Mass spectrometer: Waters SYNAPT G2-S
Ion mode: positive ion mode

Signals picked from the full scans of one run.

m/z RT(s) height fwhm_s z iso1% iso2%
149.023 406 8.9e2 2 - - -
110.009 406 4.7e2 2 - - -
236.169 408 3.9e2 1 - - -
198.941 409 4.8e2 1 - - -
163.039 415 5.7e2 2 - - -
198.939 417 3.8e2 4 - - -
171.148 417 3.9e2 4 - - -
235.169 419 4.7e2 5 - - -
163.039 424 4.6e2 8 - - -
236.169 425 4.6e2 3 - - -
171.149 428 4.0e2 8 - - -
163.039 429 4.9e2 4 - - -
198.939 430 5.0e2 6 - - -
236.166 433 3.8e2 1 - - -
149.024 434 6.7e2 4 - - -
110.009 434 4.5e2 1 - - -
171.149 434 4.7e2 1 - - -
198.940 440 4.3e2 2 - - -
163.039 441 7.0e2 1 - - -
235.168 441 4.4e2 2 - - -
110.009 441 4.1e2 3 - - -
279.094 444 3.5e2 3 - - -
171.149 446 4.4e2 2 - - -
235.170 447 4.2e2 2 - - -
235.167 448 5.2e2 1 - - -
163.039 449 5.0e2 2 - - -
235.172 452 3.5e2 6 - - -
235.169 453 4.7e2 2 - - -
110.009 456 3.5e2 1 - - -
163.038 456 4.8e2 2 - - -
163.040 459 5.4e2 2 - - -
236.168 459 3.7e2 3 - - -
279.092 459 3.5e2 1 - - -
235.170 465 4.5e2 5 - - -
171.149 465 4.7e2 5 - - -
194.118 466 4.6e2 8 - - -
198.939 467 4.0e2 8 - - -
235.168 467 3.7e2 2 - - -
110.009 467 3.8e2 2 - - -
149.024 469 5.8e2 12 - - -
171.150 469 4.6e2 1 - - -
149.025 471 6.4e2 1 - - -
163.040 474 4.1e2 1 - - -
171.150 475 5.0e2 2 - - -
182.963 475 3.8e2 1 - - -
194.118 478 4.7e2 2 1 20 -
198.938 480 3.6e2 1 - - -
198.940 480 3.6e2 5 - - -
149.024 483 7.2e2 4 - - -
84.961 484 5.8e2 2 - - -
171.150 484 4.8e2 1 - - -
235.168 484 4.2e2 1 - - -
171.150 485 3.8e2 2 - - -
68.983 486 3.5e2 3 - - -
279.093 486 3.7e2 3 - - -
235.168 486 4.1e2 2 - - -
316.211 487 4.0e2 3 - - -
236.168 487 3.5e2 1 - - -
171.149 488 4.0e2 2 - - -
163.038 489 6.4e2 3 - - -
149.022 491 5.0e2 3 1 20 -
163.040 491 6.5e2 6 - - -
235.170 493 5.1e2 2 - - -
279.091 494 4.2e2 1 - - -
101.009 494 3.7e2 6 - - -
194.117 496 3.5e2 5 - - -
171.149 497 3.8e2 2 - - -
198.940 499 4.5e2 2 - - -
101.009 500 3.6e2 2 - - -
235.169 502 4.6e2 1 - - -
149.024 503 6.7e2 3 - - -
214.917 504 3.5e2 3 - - -
182.963 505 3.7e2 5 - - -
198.938 507 3.5e2 2 - - -
149.025 510 4.8e2 1 - - -
194.117 511 4.7e2 1 - - -
198.938 511 3.6e2 2 - - -
235.169 513 4.2e2 1 - - -
149.024 515 6.2e2 3 - - -
177.127 518 3.6e2 3 - - -
198.940 518 4.4e2 3 - - -
194.118 518 4.4e2 1 - - -
171.148 518 3.5e2 2 - - -
163.039 519 6.0e2 2 - - -
279.093 520 4.1e2 1 - - -
171.150 521 5.5e2 2 - - -
199.181 521 3.6e2 2 - - -
84.960 524 8.3e2 5 - - -
110.009 526 3.9e2 3 - - -
194.119 526 5.5e2 2 - - -
110.009 527 4.7e2 1 - - -
177.129 528 3.6e2 1 - - -
194.118 531 3.8e2 3 - - -
163.039 531 5.8e2 4 1 15 -
101.008 532 3.5e2 1 - - -
171.151 533 4.9e2 1 - - -
163.039 533 6.4e2 4 - - -
236.167 534 3.6e2 6 - - -
198.939 536 4.2e2 1 - - -
110.009 537 3.5e2 6 - - -
194.117 539 4.1e2 2 - - -
149.024 541 5.1e2 1 - - -
171.149 542 4.6e2 5 - - -
171.149 544 4.9e2 2 - - -
236.168 548 4.1e2 1 - - -
235.169 548 4.6e2 2 - - -
194.119 549 4.1e2 2 - - -
101.009 549 3.6e2 2 - - -
214.918 552 4.4e2 1 - - -
235.171 553 6.3e2 1 - - -
198.940 554 4.4e2 1 - - -
163.039 555 6.3e2 4 - - -
194.118 559 4.8e2 1 - - -
171.149 560 5.0e2 2 - - -
236.167 560 3.9e2 1 - - -
235.171 561 4.3e2 4 - - -
149.025 561 4.2e2 1 - - -
110.009 563 4.6e2 2 - - -
194.119 564 3.8e2 1 - - -
171.150 567 4.0e2 1 - - -
163.039 571 5.2e2 2 - - -
110.009 572 4.9e2 4 - - -
198.939 572 4.4e2 2 - - -
149.025 573 5.1e2 2 - - -
235.168 576 4.1e2 6 - - -
214.917 579 3.7e2 6 - - -
198.939 579 3.8e2 5 - - -
163.039 580 7.1e2 2 - - -
236.167 580 3.7e2 4 - - -
149.024 581 6.5e2 9 - - -
194.118 581 3.5e2 6 - - -
279.093 583 4.3e2 3 - - -
84.961 585 9.4e2 2 - - -
163.042 586 4.2e2 2 - - -
110.010 587 5.5e2 2 - - -
217.105 588 3.6e2 6 - - -
161.097 589 3.6e2 1 - - -
236.167 592 3.6e2 1 - - -
235.168 596 6.0e2 4 - - -
198.940 596 5.3e2 7 - - -
171.149 596 4.7e2 5 - - -
214.916 597 3.6e2 1 - - -
236.166 597 4.0e2 3 - - -
110.009 598 4.0e2 5 - - -
194.117 599 3.7e2 2 - - -
110.009 603 4.2e2 2 - - -
194.118 604 3.7e2 5 - - -
198.938 605 3.6e2 1 - - -
235.170 606 4.4e2 2 - - -
171.150 606 4.4e2 4 - - -
236.168 606 4.2e2 2 - - -
194.117 607 3.9e2 2 - - -
217.105 610 3.5e2 3 - - -
110.009 610 4.9e2 1 - - -
214.916 610 3.7e2 3 - - -
149.024 611 6.2e2 3 - - -
235.170 612 3.8e2 3 - - -
171.148 612 3.9e2 1 - - -
236.167 613 4.4e2 2 - - -
110.009 614 6.2e2 1 - - -
149.024 615 8.1e2 1 - - -
163.039 615 5.6e2 4 - - -
198.939 616 4.6e2 3 - - -
149.023 617 6.1e2 7 - - -
235.171 618 3.5e2 3 - - -
84.960 619 1.2e3 1 - - -
194.118 619 4.1e2 4 - - -
235.171 624 3.5e2 1 - - -
198.940 626 4.7e2 2 - - -
171.149 627 5.3e2 1 - - -
217.104 629 4.0e2 2 - - -
149.023 630 8.2e2 1 - - -
236.168 631 4.1e2 2 - - -
235.168 631 4.6e2 1 - - -
171.151 633 5.1e2 3 - - -
194.118 633 3.9e2 2 - - -
217.105 636 4.2e2 1 - - -
236.168 637 4.1e2 8 - - -
110.009 638 5.0e2 3 - - -
163.040 639 5.7e2 1 - - -
243.181 639 3.7e2 3 - - -
235.168 639 4.6e2 2 - - -
198.940 640 4.6e2 3 - - -
149.023 642 6.2e2 3 - - -
161.098 644 3.6e2 1 - - -
236.170 644 3.7e2 3 - - -
217.103 645 3.5e2 2 - - -
198.939 645 3.5e2 4 - - -
171.149 646 4.5e2 2 - - -
235.169 646 5.0e2 3 - - -
243.183 650 7.2e2 8 - - -
171.150 651 4.8e2 3 - - -
163.039 652 8.1e2 3 - - -
171.149 655 3.8e2 5 - - -
110.009 656 5.3e2 2 - - -
198.941 657 3.9e2 1 - - -
235.169 658 4.8e2 5 - - -
163.039 660 5.8e2 7 - - -
198.939 662 4.5e2 6 - - -
171.149 662 4.8e2 4 - - -
161.096 663 4.2e2 1 - - -
110.009 665 5.7e2 6 - - -
110.009 667 4.8e2 4 - - -
163.040 667 5.7e2 2 - - -
171.149 668 4.5e2 4 - - -
217.104 669 3.9e2 1 - - -
236.168 669 4.2e2 2 - - -
149.023 669 7.3e2 4 - - -
163.039 669 7.8e2 3 - - -
194.118 670 5.0e2 1 - - -
214.916 672 3.8e2 2 - - -
198.940 675 4.6e2 3 - - -
235.171 675 5.1e2 3 - - -
101.008 675 4.0e2 1 - - -
235.168 677 4.3e2 1 - - -
171.149 677 4.8e2 1 - - -
235.171 681 4.3e2 3 - - -
110.009 683 5.0e2 2 - - -
123.056 684 3.5e2 1 - - -
236.168 685 4.2e2 1 - - -
217.104 686 3.8e2 4 - - -
235.169 686 3.7e2 4 - - -
149.022 688 5.9e2 5 - - -
84.960 690 9.3e2 15 - - -
194.118 690 4.4e2 5 - - -
171.152 690 3.9e2 1 - - -
177.127 691 3.7e2 1 - - -
198.940 694 5.2e2 2 1 25 -
217.104 694 3.6e2 2 - - -
194.118 694 3.7e2 6 - - -
236.168 694 4.4e2 2 - - -
110.009 695 4.9e2 3 - - -
161.096 695 3.8e2 2 - - -
149.024 697 7.5e2 1 - - -
198.941 697 4.5e2 1 - - -
236.165 697 3.5e2 3 - - -
235.168 698 4.7e2 2 - - -
217.104 699 3.5e2 6 - - -
235.171 700 4.0e2 4 - - -
163.039 702 7.0e2 8 - - -
194.120 702 4.1e2 3 - - -
236.168 703 4.0e2 7 - - -
217.104 707 5.7e2 1 - - -
110.009 707 5.1e2 4 - - -
279.093 708 3.5e2 1 - - -
235.170 708 5.3e2 1 - - -
171.150 709 4.6e2 5 - - -
171.148 709 3.8e2 2 - - -
149.024 711 6.8e2 1 - - -
84.960 712 9.3e2 15 - - -
198.940 714 4.2e2 6 - - -
236.167 715 5.4e2 7 - - -
317.215 716 9.0e2 5 - - -
110.009 716 4.2e2 4 - - -
235.169 716 4.5e2 5 - - -
171.149 718 6.0e2 2 - - -
357.212 719 3.5e2 3 - - -
198.940 719 4.1e2 4 - - -
357.207 720 4.1e2 1 - - -
163.039 721 8.7e2 1 - - -
110.009 722 4.2e2 4 - - -
236.171 722 4.7e2 2 - - -
149.024 724 7.0e2 3 - - -
357.210 724 3.8e2 2 - - -
198.941 728 5.1e2 3 - - -
110.010 728 5.6e2 1 - - -
235.168 730 4.7e2 1 - - -
279.093 731 4.0e2 1 - - -
217.104 732 4.0e2 1 - - -
171.150 733 4.4e2 2 - - -
236.168 733 7.9e2 2 - - -
357.208 733 3.6e2 1 - - -
357.211 735 4.2e2 2 - - -
198.940 735 4.2e2 2 - - -
149.024 737 7.4e2 5 - - -
163.039 739 8.0e2 4 - - -
235.168 741 4.6e2 3 - - -
149.025 742 4.4e2 1 - - -
357.212 742 4.3e2 5 - - -
236.169 742 7.1e2 3 - - -
171.150 742 4.8e2 4 - - -
68.983 743 4.2e2 1 - - -
177.127 743 3.6e2 1 - - -
123.056 744 4.2e2 1 - - -
235.169 744 5.4e2 2 - - -
236.163 744 3.7e2 1 - - -
279.089 745 3.8e2 4 - - -
194.117 747 4.1e2 2 - - -
110.009 747 4.6e2 8 - - -
235.169 749 4.5e2 3 - - -
357.212 749 3.6e2 1 - - -
163.040 751 6.3e2 4 - - -
217.106 751 5.0e2 2 - - -
149.023 751 8.7e2 2 - - -
379.192 751 4.2e2 2 - - -
198.940 754 4.2e2 5 - - -
68.982 757 3.5e2 1 - - -
235.169 757 6.2e2 3 - - -
357.211 759 5.1e2 4 1 36 -
101.009 759 3.7e2 2 - - -
110.009 761 4.7e2 4 - - -
149.023 761 6.4e2 3 - - -
357.214 761 3.8e2 2 - - -
163.039 762 8.6e2 2 - - -
236.167 762 7.1e2 5 - - -
214.917 763 4.1e2 3 - - -
198.939 764 6.1e2 4 - - -
171.149 764 4.7e2 5 - - -
194.118 765 3.8e2 5 - - -
149.024 766 5.1e2 5 - - -
357.209 767 4.9e2 2 - - -
101.009 768 3.5e2 2 - - -
235.168 770 5.9e2 8 - - -
279.094 770 4.6e2 1 - - -
357.215 770 4.0e2 2 - - -
235.169 773 4.3e2 2 - - -
357.212 774 4.2e2 1 - - -
199.180 774 3.5e2 2 - - -
110.009 775 4.2e2 5 - - -
198.941 775 5.0e2 2 - - -
123.055 775 3.8e2 1 - - -
357.213 777 3.8e2 1 - - -
171.149 778 5.1e2 2 - - -
279.091 781 4.5e2 3 - - -
357.211 782 6.2e2 3 1 21 -
149.025 783 6.7e2 2 - - -
194.118 783 3.7e2 3 - - -
171.149 784 6.5e2 1 - - -
198.940 785 4.5e2 3 - - -
161.096 785 3.8e2 3 - - -
235.169 786 5.4e2 6 - - -
110.009 786 4.4e2 2 - - -
379.195 787 3.5e2 2 - - -
199.181 788 3.5e2 2 - - -
198.940 788 4.4e2 2 - - -
163.039 791 7.6e2 6 - - -
173.079 791 3.7e2 1 - - -
163.042 791 4.4e2 2 - - -
198.939 791 4.7e2 1 - - -
104.071 792 3.6e2 3 - - -
149.023 796 7.2e2 2 - - -
181.116 797 3.8e2 1 - - -
235.169 798 5.7e2 4 - - -
171.149 799 5.0e2 2 - - -
149.024 799 8.0e2 2 - - -
236.166 800 5.1e2 2 - - -
110.009 801 4.0e2 5 - - -
163.038 802 7.2e2 2 - - -
101.009 802 4.4e2 1 - - -
163.040 802 5.5e2 2 - - -
235.171 802 3.9e2 2 - - -
163.041 805 6.2e2 1 - - -
177.127 807 3.5e2 2 - - -
217.104 807 4.7e2 6 - - -
357.216 808 5.1e2 2 - - -
84.960 808 1.0e3 11 - - -
194.117 809 3.9e2 2 - - -
236.167 809 1.0e3 2 - - -
357.211 809 6.8e2 6 - - -
235.167 810 5.0e2 2 - - -
163.040 810 9.3e2 4 - - -
104.071 810 4.0e2 1 - - -
236.170 810 5.2e2 1 - - -
161.097 811 3.8e2 2 - - -
161.097 812 4.2e2 1 - - -
84.960 812 9.5e2 11 - - -
133.087 812 3.7e2 1 - - -
401.235 813 3.7e2 2 1 23 -
313.187 813 4.0e2 2 - - -
101.009 814 3.5e2 1 - - -
163.038 814 5.4e2 2 - - -
214.917 815 3.9e2 1 - - -
110.010 815 4.2e2 4 - - -
401.236 816 5.1e2 3 - - -
198.940 816 4.4e2 2 - - -
236.164 816 4.3e2 1 - - -
161.096 816 3.7e2 2 - - -
283.175 816 3.5e2 1 - - -
214.918 818 5.1e2 1 - - -
123.081 821 4.0e2 3 - - -
104.071 821 3.5e2 1 - - -
327.200 821 4.0e2 1 - - -
171.149 823 6.7e2 2 - - -
198.940 825 5.3e2 1 - - -
401.236 826 6.7e2 11 - - -
235.170 827 4.8e2 3 - - -
327.199 830 3.9e2 8 - - -
236.167 830 1.1e3 6 - - -
279.092 830 3.6e2 2 - - -
418.265 831 3.9e2 5 - - -
104.071 835 4.0e2 5 - - -
110.009 836 4.7e2 4 - - -
163.039 837 8.3e2 7 - - -
194.118 837 3.7e2 4 - - -
101.009 837 5.6e2 2 - - -
171.149 838 5.8e2 1 - - -
235.169 838 5.5e2 3 - - -
279.092 841 3.8e2 2 - - -
357.212 842 6.5e2 1 - - -
149.024 842 5.4e2 3 - - -
